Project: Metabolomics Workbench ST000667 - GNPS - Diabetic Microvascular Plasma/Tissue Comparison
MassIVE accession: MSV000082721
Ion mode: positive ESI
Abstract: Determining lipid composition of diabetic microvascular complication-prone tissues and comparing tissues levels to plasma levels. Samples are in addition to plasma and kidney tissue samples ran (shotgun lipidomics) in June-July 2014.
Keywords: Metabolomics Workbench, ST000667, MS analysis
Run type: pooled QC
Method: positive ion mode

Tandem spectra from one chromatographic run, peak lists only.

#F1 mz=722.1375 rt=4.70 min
(722.1387,35); (705.1230,2); (687.0995,6);
(627.0670,16); (615.0562,4); (611.0338,22);
(599.0364,3); (567.0323,3); (549.0200,100);
(538.4694,2); (537.0162,9); (522.9673,7);
(460.9492,60); (147.0656,2); (135.0618,8)

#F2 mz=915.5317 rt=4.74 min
(915.5367,31); (857.5480,2); (857.4834,37);
(857.3803,4); (855.2909,5); (797.4249,38);
(679.3987,4); (679.3621,17); (639.3402,2);
(622.3111,8); (621.3184,2); (621.2980,2);
(579.2604,6); (318.0894,2); (295.1351,73);
(275.0872,3); (237.0827,100); (195.0343,11)

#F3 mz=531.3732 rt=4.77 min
(531.3771,100); (496.4091,13); (237.0854,4);
(119.0917,3); (119.0847,3); (59.0643,6)

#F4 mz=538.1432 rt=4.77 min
(538.1429,27); (521.1174,84); (503.1043,29);
(415.0344,10); (400.9851,16); (341.0150,5);
(326.9648,8); (299.0620,25); (297.0834,15);
(281.0512,100); (280.1568,2); (265.0171,3);
(225.0421,11); (223.0637,71); (221.0833,3);
(209.0125,3); (207.0311,24); (147.0656,5)

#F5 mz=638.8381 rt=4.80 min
(623.3201,4); (623.1337,5); (622.9400,7);
(622.3516,6); (622.3244,4); (621.3065,100);
(565.2443,64); (509.1821,90); (453.1210,35);
(433.1530,6); (397.0596,10); (335.1765,28);
(297.1249,4); (279.1138,24); (271.2053,19);
(241.0623,4); (223.0515,20); (215.1430,8)

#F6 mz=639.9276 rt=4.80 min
(623.3182,25); (622.3107,100); (567.2521,5);
(566.2495,44); (565.2458,8); (511.1889,5);
(510.1875,56); (509.1844,22); (454.1254,15);
(453.1216,9); (336.1805,9); (335.1772,7);
(280.1180,7); (279.1147,8); (272.2083,6);
(271.2056,5); (224.0552,6); (223.0518,10)

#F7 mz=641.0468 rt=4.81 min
(624.3167,75); (623.3131,100); (622.3087,4);
(568.2545,8); (567.2494,20); (566.2529,5);
(512.1932,9); (511.1879,28); (510.1841,13);
(455.1270,7); (454.1231,6); (337.1831,3);
(336.1772,3); (281.1189,3); (280.1177,4);
(279.1147,3); (224.0544,4); (223.0506,4)

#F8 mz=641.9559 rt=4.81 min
(625.3201,18); (624.3171,100); (623.3125,3);
(568.2545,15); (567.2505,6); (513.1913,2);
(512.1918,21); (511.1906,13); (510.1872,4);
(456.1266,3); (455.1277,5); (454.1237,2);
(337.1825,2); (336.1789,2); (281.1206,2);
(225.0579,2); (224.0542,2); (223.0514,2)

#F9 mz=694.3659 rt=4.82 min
(694.3696,32); (621.3692,2); (621.3077,100);
(579.5640,2); (579.5307,15); (565.2415,10);
(509.1848,11); (453.1182,4); (335.1726,3)

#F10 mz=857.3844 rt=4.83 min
(857.3819,49); (737.2656,3); (237.0816,100);
(195.0363,16); (116.9676,3)

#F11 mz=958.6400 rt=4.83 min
(958.6396,90); (621.3054,100); (565.2453,9);
(509.1838,9); (453.1227,2); (338.3412,67);
(335.1817,3)

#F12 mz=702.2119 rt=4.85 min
(702.2095,46); (667.1750,27); (651.1423,6);
(519.1392,10); (445.1201,71); (429.0887,92);
(371.1015,100); (359.0295,12); (355.0704,91);
(341.0188,46); (315.0942,8); (299.0624,9);
(297.0838,27); (285.0113,7); (281.0526,35);
(267.0005,20); (223.0648,38); (207.0332,7)

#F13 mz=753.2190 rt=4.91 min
(753.2298,100); (692.9514,2); (690.1271,3);
(685.2267,7); (685.1992,1); (667.3135,2);
(648.9846,3); (643.3110,1); (640.1453,2);
(639.1387,1); (630.9871,1); (621.3214,1);
(335.1407,2); (227.2025,7); (184.0737,5);
(69.0472,13)

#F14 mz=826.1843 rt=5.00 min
(826.1835,99); (808.5765,100); (807.5687,45);
(632.1682,9); (185.0802,4); (184.0738,35);
(59.0632,14)

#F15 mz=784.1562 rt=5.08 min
(784.1553,64); (766.5696,18); (753.9949,5);
(749.1191,8); (699.5378,5); (689.0819,9);
(677.0701,9); (673.0491,19); (661.0389,6);
(611.0347,100); (599.0323,15); (522.9633,25);
(465.0540,5); (460.9514,35); (395.0715,7);
(197.0764,6); (184.0725,14); (135.0638,10)

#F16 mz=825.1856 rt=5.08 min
(825.1844,78); (807.5676,75); (806.5621,100);
(793.9952,3); (766.5140,18); (765.5088,42);
(763.9639,6); (697.5140,9); (642.5113,14);
(641.5119,44); (631.1689,7); (630.9849,18);
(588.9379,2); (185.0692,4); (184.0729,49);
(59.0633,11)

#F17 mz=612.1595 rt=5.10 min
(612.1571,100); (595.1321,20); (517.0880,5);
(505.0869,4); (489.0684,4); (487.0573,4);
(400.9751,6); (373.0880,9); (371.1021,24);
(357.0721,15); (355.0710,91); (299.0611,21);
(297.0835,51); (285.0121,4); (281.0529,94);
(223.0625,24); (221.0903,5); (207.0362,5)

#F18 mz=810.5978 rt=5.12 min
(810.5892,44); (792.5840,21); (752.5193,100);
(750.4641,6); (616.1736,70); (557.1628,5);
(514.4592,3); (184.0733,21)

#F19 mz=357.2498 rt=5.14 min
(357.2494,100); (348.2392,36); (240.0390,2);
(240.0288,5); (237.0111,2); (236.2480,6);
(217.0155,9); (180.9613,11); (162.9460,21);
(136.9285,3); (118.9228,1); (69.0713,2);
(59.0657,1)

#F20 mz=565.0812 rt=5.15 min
(565.0825,12); (371.0530,100); (353.0451,3);
(329.0063,11); (310.9953,5); (295.0043,3);
(268.9471,4); (237.0858,2); (195.0367,24)

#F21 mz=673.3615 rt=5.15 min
(673.3627,100); (656.4526,4); (656.1055,11);
(578.0794,11); (522.3832,7); (522.3623,10);
(479.3707,16); (416.0463,12); (388.2942,6);
(387.3089,9); (253.0868,12); (195.0356,2);
(59.0652,2)

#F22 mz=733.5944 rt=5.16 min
(733.5941,14); (675.5411,100); (282.2773,3);
(184.0733,31)

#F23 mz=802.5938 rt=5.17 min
(802.5897,73); (784.5836,100); (184.0736,25)

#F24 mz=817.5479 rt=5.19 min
(817.5435,100); (800.5191,11); (757.5250,3);
(744.4545,17); (688.3931,58); (632.3321,23);
(582.3520,2); (576.2671,11); (526.2907,6);
(503.2897,1); (470.2270,7); (364.1855,3);
(346.1762,1); (219.1745,15); (179.1071,2);
(163.1116,7)

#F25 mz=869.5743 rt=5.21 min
(869.5711,52); (825.4796,7); (811.6165,5);
(811.2115,3); (811.1885,3); (809.5504,3);
(809.4982,3); (793.6047,6); (697.5409,4);
(675.5402,100); (617.1851,2); (617.1675,4);
(184.0733,25)

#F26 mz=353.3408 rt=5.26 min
(336.2687,8); (317.3097,13); (311.0149,62);
(294.0033,5); (293.1437,7); (293.0349,7);
(293.0020,96); (274.9617,7); (250.9956,52);
(250.9205,8); (232.9829,100); (208.1666,5);
(148.8887,39); (146.8721,28); (114.1031,3);
(69.0718,23); (59.0641,18)

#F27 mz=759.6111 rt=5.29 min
(759.6094,13); (701.5555,100); (184.0736,30)

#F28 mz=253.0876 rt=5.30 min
(253.0913,13); (195.0368,100); (152.9884,3);
(134.9790,5); (116.9693,63); (114.9529,3);
(88.9385,3); (59.0639,37)

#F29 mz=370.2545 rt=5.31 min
(370.2560,100); (361.2803,2); (361.2545,18);
(310.0130,1); (268.9956,1); (262.2552,19);
(240.0341,3); (239.1391,1); (222.0423,3);
(222.0229,4); (184.0859,2); (180.9597,12);
(162.9470,26); (153.0872,3); (136.9321,4);
(118.9210,5); (81.0807,2); (58.0670,1)

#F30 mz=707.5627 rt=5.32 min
(707.5634,100); (648.4927,26); (524.4993,15);
(518.4865,2); (500.4848,2); (494.4931,2);
(186.0750,1); (184.0756,2)

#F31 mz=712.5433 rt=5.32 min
(712.5356,45); (701.5544,100); (695.5072,2);
(695.2134,3); (682.9949,3); (677.2280,6);
(677.2028,10); (664.4658,37); (540.4760,23);
(503.1023,4); (415.0329,3); (281.0499,2);
(184.0740,32)

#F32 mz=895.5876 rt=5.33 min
(895.5823,19); (701.5570,100); (184.0741,19)

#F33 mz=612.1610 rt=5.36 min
(612.1608,55); (595.1333,26); (373.0797,9);
(371.1011,5); (355.0699,83); (299.0614,30);
(297.0827,66); (281.0516,100); (266.9991,6);
(265.0204,3); (225.0438,5); (223.0635,29);
(207.0323,9)

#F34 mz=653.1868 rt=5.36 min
(653.1862,100); (585.1799,33); (59.0630,38)

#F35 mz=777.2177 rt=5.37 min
(777.2208,100); (774.7276,3); (723.5320,7);
(718.4541,2); (718.4427,4); (717.4595,4);
(717.4351,3); (717.4157,2); (683.2595,2);
(665.4484,2); (594.4363,1); (593.4474,4);
(582.0897,1); (565.0953,3); (184.0744,8);
(147.1184,1); (59.0748,2); (59.0625,17)

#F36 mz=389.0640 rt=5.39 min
(389.0693,7); (371.0563,16); (329.0098,2);
(195.0368,100); (152.9912,2); (134.9773,6);
(116.9684,28)

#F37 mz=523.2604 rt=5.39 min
(523.2590,100); (253.1213,4); (215.0833,11);
(159.0806,43); (159.0201,9); (157.0711,1);
(147.0821,2); (145.0649,2); (144.0584,4);
(141.0711,2); (133.0645,2); (131.0856,7);
(131.0495,3); (129.0721,2); (117.0689,1);
(116.0658,1); (115.0535,1); (107.0490,6)

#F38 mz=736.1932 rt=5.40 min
(736.1912,70); (677.5569,9); (641.0978,6);
(629.1191,17); (563.0735,100); (555.1065,5);
(551.0719,71); (475.0033,50); (462.9973,19);
(421.0337,4); (403.0406,6); (400.9836,29);
(341.0183,10); (281.0509,8); (223.0643,5);
(221.0829,5); (184.0731,8); (147.0649,5)

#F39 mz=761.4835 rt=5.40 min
(761.4795,100); (744.4503,16); (744.4196,6);
(743.5449,3); (743.5276,2); (726.1799,3);
(723.5087,6); (703.5629,23); (702.4794,6);
(701.5422,5); (688.3888,38); (632.3347,26);
(578.4957,4); (356.0669,3); (219.1739,76);
(184.0704,4); (179.0944,3); (163.1083,5)

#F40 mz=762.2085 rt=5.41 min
(762.2130,100); (741.4529,5); (727.1491,21);
(725.1306,12); (723.5352,33); (704.5160,6);
(664.4695,6); (534.9547,6); (503.1028,12);
(445.1182,9); (429.0933,36); (371.0981,8);
(355.0713,45); (341.0149,13); (281.0524,15);
(266.9994,5); (223.0602,6); (219.1726,12)

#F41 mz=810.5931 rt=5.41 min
(810.5940,100); (807.9750,2); (792.5876,67);
(751.4698,3); (651.5322,2); (627.4933,4);
(621.4893,2); (616.1721,65); (557.1591,3);
(498.1464,2); (184.0737,17)

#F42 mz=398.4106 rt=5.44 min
(398.4111,54); (381.3750,6); (381.3411,6);
(363.2192,4); (340.3607,53); (59.0639,100)

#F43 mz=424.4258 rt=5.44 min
(424.4218,42); (418.2049,3); (407.3327,3);
(394.2768,2); (364.2574,23); (355.2545,11);
(355.2434,2); (250.2554,4); (240.0265,2);
(239.1488,9); (149.0214,3); (89.0618,2);
(59.0626,100)

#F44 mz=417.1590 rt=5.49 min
(417.1584,100); (366.2505,1); (361.0871,2);
(335.1751,5); (305.0371,5); (279.1159,6);
(229.0015,16); (223.0505,7); (147.1154,12);
(105.0722,1); (57.0736,4)

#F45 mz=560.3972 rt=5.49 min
(525.3969,9); (441.9831,22); (418.1630,10);
(364.2559,3); (195.0354,100); (116.9756,2);
(116.9672,6)

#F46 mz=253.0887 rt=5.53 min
(253.0879,13); (195.0361,100); (152.9909,3);
(134.9795,7); (116.9689,75); (114.9523,3);
(88.9377,4); (59.0629,42)

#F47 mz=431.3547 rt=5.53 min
(413.3351,4); (380.7623,3); (357.2816,3);
(237.0813,100); (233.1506,2); (207.1369,3);
(206.1270,5); (195.0364,56); (181.0871,3);
(167.0957,10); (167.0705,13); (166.0956,18);
(165.1020,3); (165.0909,11); (163.1115,5);
(151.0816,3); (134.9763,6); (116.9681,21)

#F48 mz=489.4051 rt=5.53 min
(489.4051,100); (431.3608,4); (431.3438,9);
(237.0795,41); (195.0347,11); (116.9715,4);
(59.0621,25)

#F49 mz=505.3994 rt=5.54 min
(505.3964,100); (488.3732,2); (470.3779,3);
(470.3564,5); (444.9868,3); (444.9674,2);
(327.2905,3); (59.0624,100)

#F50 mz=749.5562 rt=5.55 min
(749.5510,100); (747.1655,1); (747.1311,1);
(730.5271,2); (691.5594,3); (690.5917,1);
(690.4787,19); (566.4888,11); (547.4623,1);
(502.3292,1); (184.0720,4)

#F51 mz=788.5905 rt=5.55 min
(788.5865,20); (730.5346,100); (184.0736,14)

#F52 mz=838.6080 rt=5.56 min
(838.6052,25); (820.6123,4); (780.5492,100);
(753.5201,4); (730.5442,2); (184.0731,14)

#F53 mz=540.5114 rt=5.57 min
(540.5127,100); (523.4153,30); (443.3474,6);
(327.2000,27); (264.2708,15); (230.8961,2);
(133.0868,7); (89.0610,8); (59.0641,20)

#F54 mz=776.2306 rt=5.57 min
(776.2293,57); (741.1942,39); (519.1393,19);
(503.1080,46); (445.1202,63); (429.0893,66);
(415.0373,11); (389.1121,10); (371.1017,100);
(359.0292,10); (355.0709,73); (341.0192,35);
(299.0631,12); (297.0838,23); (285.0111,5);
(281.0526,43); (267.0001,15); (223.0647,23)

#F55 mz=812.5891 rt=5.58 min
(812.5911,24); (794.6061,5); (754.5375,100);
(184.0742,13)

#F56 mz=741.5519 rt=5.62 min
(741.5451,100); (739.1539,1); (730.5454,5);
(725.1694,2); (693.4443,1); (682.4775,25);
(600.5067,1); (558.4832,13); (503.1064,11);
(429.0909,9); (415.0306,3); (355.0685,3);
(341.0183,5); (299.0662,1); (281.0508,11);
(221.0819,2); (184.0743,3); (147.0664,1)

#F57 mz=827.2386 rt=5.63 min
(827.2387,100); (824.5989,1); (809.5848,38);
(808.5817,46); (808.5452,3); (796.0121,1);
(768.5449,3); (768.4697,3); (767.5082,2);
(767.4516,2); (752.5320,1); (741.5500,1);
(644.4635,1); (643.4749,3); (643.3098,1);
(626.9950,1); (184.0725,22); (69.0470,13)

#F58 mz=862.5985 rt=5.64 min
(845.4779,6); (844.6109,2); (804.5502,100);
(802.5502,2); (184.0721,11)

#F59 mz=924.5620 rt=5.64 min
(924.5661,67); (864.5416,4); (778.5234,3);
(730.5402,100); (184.0751,12)

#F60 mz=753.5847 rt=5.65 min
(753.5832,100); (751.0927,1); (736.4564,2);
(735.5641,1); (731.5493,1); (726.5406,1);
(720.4702,1); (694.4477,19); (693.4647,1);
(685.2102,1); (570.4573,12); (569.4548,2);
(548.4736,4); (184.0733,38); (146.9820,2)

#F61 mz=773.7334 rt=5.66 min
(756.5538,8); (715.5703,100); (184.0735,32)

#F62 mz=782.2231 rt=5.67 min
(747.1894,3); (375.0988,3); (374.0982,2);
(373.0995,2); (359.0659,3); (358.0734,2);
(357.0671,4); (186.0768,3); (185.0764,18);
(184.0732,100); (124.9986,3)

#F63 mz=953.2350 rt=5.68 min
(923.0127,4); (922.0668,6); (893.4748,4);
(803.5450,11); (802.5173,8); (780.5604,3);
(779.5407,4); (779.5282,4); (778.5424,24);
(759.5553,23); (758.5568,88); (757.5567,15);
(756.5771,4); (195.0344,100); (186.0866,4);
(185.0803,3); (184.0742,16); (116.9700,3)

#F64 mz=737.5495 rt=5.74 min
(737.5566,100); (719.5629,2); (678.5252,2);
(678.4785,28); (630.1677,2); (596.4949,2);
(574.5358,1); (564.1130,1); (564.0760,5);
(556.5319,1); (556.0958,2); (554.4860,15);
(552.0745,3); (475.9983,5); (401.9814,1);
(400.9846,1); (184.0741,4)

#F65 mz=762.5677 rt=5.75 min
(757.5436,3); (727.1273,2); (704.5748,100);
(703.5722,11); (703.4740,2); (621.4840,31);
(573.4841,5); (308.2894,2); (185.0769,4);
(184.0731,27)

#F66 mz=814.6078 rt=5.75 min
(814.6004,19); (756.5508,100); (184.0742,13)

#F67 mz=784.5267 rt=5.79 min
(766.5295,10); (728.4679,4); (219.1752,100);
(187.0787,7); (186.0777,28); (185.0764,26);
(184.0732,83)

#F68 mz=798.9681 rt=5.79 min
(792.5587,16); (782.5542,5); (781.5748,23);
(781.5443,54); (780.5724,23); (780.5461,41);
(756.5765,20); (756.5493,10); (740.5682,54);
(217.0170,8); (184.0731,100)

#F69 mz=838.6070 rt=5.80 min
(838.6000,13); (780.5477,100); (184.0735,11)

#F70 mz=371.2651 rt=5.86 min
(371.2670,100); (362.7655,2); (362.2609,64);
(354.3875,7); (354.3675,19); (264.2787,8);
(264.2616,19); (239.1456,4); (195.0327,12);
(180.9639,6); (180.9557,8); (162.9560,10);
(162.9456,29); (71.0732,3); (59.0621,4);
(57.0688,4)

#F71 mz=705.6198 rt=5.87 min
(703.3178,4); (687.5670,7); (186.0775,22);
(185.0762,50); (184.0732,100); (124.9998,4)

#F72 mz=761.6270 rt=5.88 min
(761.6227,12); (703.5723,100); (184.0730,28)

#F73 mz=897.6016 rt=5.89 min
(897.6004,17); (782.5657,3); (703.5718,100);
(184.0724,19)

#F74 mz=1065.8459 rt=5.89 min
(1065.8378,31); (1005.5998,2); (804.5714,2);
(783.5593,8); (782.5509,3); (725.5519,73);
(704.5791,4); (703.5732,100); (666.4736,10);
(542.4825,4); (184.0727,14)
